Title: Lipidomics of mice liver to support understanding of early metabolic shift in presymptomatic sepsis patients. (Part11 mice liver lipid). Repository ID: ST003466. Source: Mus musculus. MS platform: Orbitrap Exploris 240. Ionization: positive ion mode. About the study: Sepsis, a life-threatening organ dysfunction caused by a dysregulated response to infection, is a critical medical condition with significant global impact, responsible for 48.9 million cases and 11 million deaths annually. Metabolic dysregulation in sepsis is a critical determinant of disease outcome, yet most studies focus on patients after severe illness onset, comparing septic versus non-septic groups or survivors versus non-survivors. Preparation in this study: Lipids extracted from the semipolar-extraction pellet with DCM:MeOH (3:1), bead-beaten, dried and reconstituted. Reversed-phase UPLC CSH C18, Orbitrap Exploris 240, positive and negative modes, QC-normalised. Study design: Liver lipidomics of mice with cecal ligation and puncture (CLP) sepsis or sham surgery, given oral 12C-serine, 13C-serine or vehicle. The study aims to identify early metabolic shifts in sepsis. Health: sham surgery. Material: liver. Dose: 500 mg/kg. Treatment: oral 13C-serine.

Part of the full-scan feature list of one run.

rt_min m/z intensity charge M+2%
9.71 769.556 5.8e5 - -
9.71 202.647 4.4e5 - -
9.71 1236.338 4.3e5 2 -
9.72 224.128 1.2e6 - -
9.72 898.490 6.4e5 - -
9.72 1229.860 6.1e5 - -
9.72 868.654 5.4e5 1 -
9.72 202.904 4.4e5 - -
9.72 892.543 4.2e5 - -
9.72 812.024 3.2e5 - -
9.73 894.556 1.2e6 1 -
9.73 203.086 1.2e6 - -
9.73 1226.358 7.0e5 - -
9.73 851.561 6.9e5 - -
9.73 425.280 5.2e5 - -
9.73 647.456 3.2e5 - -
9.74 917.558 7.4e5 - -
9.74 1261.878 4.3e5 - -
9.74 1237.879 3.4e5 - -
9.75 865.640 1.0e6 1 -
9.75 890.539 5.3e5 - -
9.75 785.589 3.3e5 - -
9.75 1229.354 3.1e5 - -
9.76 836.515 5.9e5 - -
9.76 820.583 4.3e5 - -
9.76 883.687 4.0e5 - -
9.76 786.524 3.8e5 - -
9.76 236.168 2.7e5 - -
9.76 807.572 2.5e5 - -
9.77 242.121 2.9e5 - -
9.78 798.599 2.5e5 - -
9.78 512.416 2.2e5 - -
9.79 962.539 4.0e5 - -
9.79 878.577 2.3e5 - -
9.79 876.571 2.2e5 - -
9.81 834.219 1.1e6 1 76
9.81 952.248 3.2e5 1 -
9.81 995.560 2.5e5 - -
9.81 556.442 2.3e5 - -
9.82 858.599 1.0e6 1 -
9.82 839.626 9.6e5 - -
9.82 922.217 8.7e5 1 67
9.82 335.279 1.7e5 - -
9.82 394.316 1.6e5 - -
9.83 371.241 5.2e5 - -
9.83 258.098 2.8e5 - -
9.83 915.118 1.7e5 - -
9.83 917.116 1.5e5 - -
9.83 713.514 1.5e5 - -
9.84 951.252 3.5e5 - -
9.84 950.247 3.3e5 - -
9.84 936.231 2.8e5 - -
9.84 938.231 2.6e5 - -
9.84 605.442 2.0e5 - -
9.84 702.543 1.7e5 1 -
9.84 637.480 1.4e5 1 -
9.84 891.284 1.4e5 - -
9.85 587.465 1.3e6 1 10
9.85 603.439 1.2e6 - -
9.85 432.280 1.5e5 - -
9.88 610.541 4.4e5 1 -
9.88 604.441 4.4e5 - -
9.88 1044.202 1.4e5 - -
9.88 1046.203 1.3e5 1 -
9.88 232.928 1.3e5 - -
9.89 624.557 2.0e5 1 -
9.90 582.509 9.0e5 1 -
9.90 214.918 2.9e5 - -
9.92 282.905 3.0e5 - -
9.96 288.922 3.0e5 - -
9.96 350.892 2.4e5 - -
9.96 732.554 2.1e5 1 -
9.96 228.105 1.8e5 - -
9.96 220.935 1.4e5 - -
10.00 849.620 4.1e5 - -
10.02 750.547 2.3e5 - -
10.02 771.563 2.1e5 - -
10.02 864.646 1.5e5 - -
10.02 371.101 1.4e5 - -
10.04 848.616 6.7e5 - -
10.04 570.457 1.9e5 - -
10.05 748.587 3.5e5 - -
10.05 830.641 3.3e5 - -
10.06 971.560 6.3e5 - -
10.06 413.279 5.8e5 - -
10.06 807.076 4.9e5 2 -
10.06 783.570 4.0e5 - -
10.06 860.696 3.9e5 - -
10.06 222.112 3.0e5 - -
10.06 856.581 2.7e5 - -
10.06 849.564 2.4e5 - -
10.06 935.537 2.3e5 - -
10.07 939.541 6.7e5 - -
10.07 794.606 5.8e5 1 -
10.07 1248.367 5.2e5 - -
10.07 892.545 5.2e5 - -
10.07 784.585 4.1e5 - -
10.08 798.596 1.5e6 1 -
10.08 819.608 8.6e5 1 -
10.08 1000.513 4.5e5 - -
10.08 1240.857 4.3e5 2 -
10.08 1267.362 3.5e5 - -
10.08 835.058 3.4e5 - -
10.09 871.559 1.3e6 - -
10.09 1202.380 7.7e5 2 -
10.09 859.691 6.9e5 - -
10.09 855.574 5.9e5 - -
10.09 799.092 5.7e5 2 -
10.09 841.580 4.3e5 1 -
10.09 848.560 3.1e5 - -
10.09 388.254 2.2e5 - -
10.10 1224.378 1.1e6 - -
10.10 412.778 1.0e6 - -
10.10 1198.373 9.6e5 2 -
10.10 970.556 9.3e5 - -
10.10 893.560 7.3e5 1 -
10.10 873.560 6.0e5 2 -
10.10 1006.528 4.8e5 - -
10.10 1020.539 4.2e5 1 -
10.10 822.087 2.5e5 - -
10.11 818.608 1.3e6 - -
10.11 938.539 1.3e6 - -
10.11 839.569 1.2e6 2 -
10.11 203.086 1.1e6 - -
10.11 1201.379 1.1e6 2 -
10.11 943.564 8.5e5 1 48
10.11 1199.876 6.3e5 - -
10.11 1232.364 5.3e5 2 -
10.11 928.529 4.5e5 - -
10.11 477.756 4.0e5 - -
10.11 227.449 3.2e5 - -
10.11 242.121 2.8e5 - -
10.13 1199.374 1.1e6 - -
10.13 1190.389 1.0e6 2 -
10.13 866.542 8.9e5 1 71
10.13 906.548 5.8e5 1 -
10.13 1226.881 4.7e5 - -
10.13 860.523 4.6e5 - -
10.13 1239.870 4.2e5 2 -
10.13 1258.850 3.7e5 - -
10.13 834.552 3.5e5 - -
10.13 855.061 2.9e5 - -
10.13 1234.371 2.7e5 - -
10.14 827.562 9.7e5 - -
10.14 810.086 7.4e5 - -
10.14 984.235 7.1e5 - -
10.14 786.423 7.0e5 3 -
10.14 872.559 5.6e5 - -
10.14 1203.385 5.4e5 - -
10.14 844.653 5.3e5 - -
10.14 871.052 4.1e5 - -
10.14 904.546 4.0e5 - -
10.14 1248.876 3.8e5 2 -
10.14 887.540 3.5e5 - -
10.14 836.051 2.6e5 - -
10.15 985.234 7.7e5 1 61
10.15 958.533 4.3e5 - -
10.15 854.576 4.0e5 - -
10.15 1200.879 3.9e5 - -
10.15 922.515 2.6e5 - -
10.16 861.524 2.9e5 - -
10.17 1012.266 3.1e5 - -
10.17 440.358 2.2e5 - -
10.17 225.132 1.6e5 - -
10.18 845.654 4.2e5 - -
10.18 1000.512 2.8e5 - -
10.18 850.571 2.4e5 - -
10.18 226.159 1.5e5 - -
10.19 1449.090 4.8e5 1 -
10.19 720.546 4.7e5 - -
10.19 708.555 3.1e5 - -
10.19 713.514 2.5e5 - -
10.20 214.918 2.8e5 - -
10.20 729.485 2.5e5 - -
10.20 1014.264 2.3e5 - -
10.20 1400.077 1.7e5 - -
10.20 1013.266 1.6e5 - -
10.20 413.781 1.4e5 - -
10.22 816.628 1.5e5 - -
10.23 700.588 8.4e5 1 -
10.23 757.554 1.6e5 - -
10.23 699.567 1.6e5 - -
10.23 396.332 1.3e5 - -
10.26 1044.202 6.2e5 1 89
10.26 1100.267 1.8e5 1 83
10.29 1047.202 4.1e5 1 31
10.29 288.922 2.5e5 - -
10.31 232.928 1.3e5 - -
10.32 350.893 2.1e5 - -
10.32 228.105 2.0e5 - -
10.33 587.465 2.2e5 - -
10.34 603.440 1.5e5 - -
10.34 855.149 1.4e5 - -
10.34 470.369 1.3e5 - -
10.35 637.481 2.4e5 - -
10.37 862.251 1.5e6 1 -
10.37 802.283 2.7e5 1 47
10.37 653.453 2.3e5 1 -
10.38 528.411 2.2e5 - -
10.38 632.525 1.6e5 - -
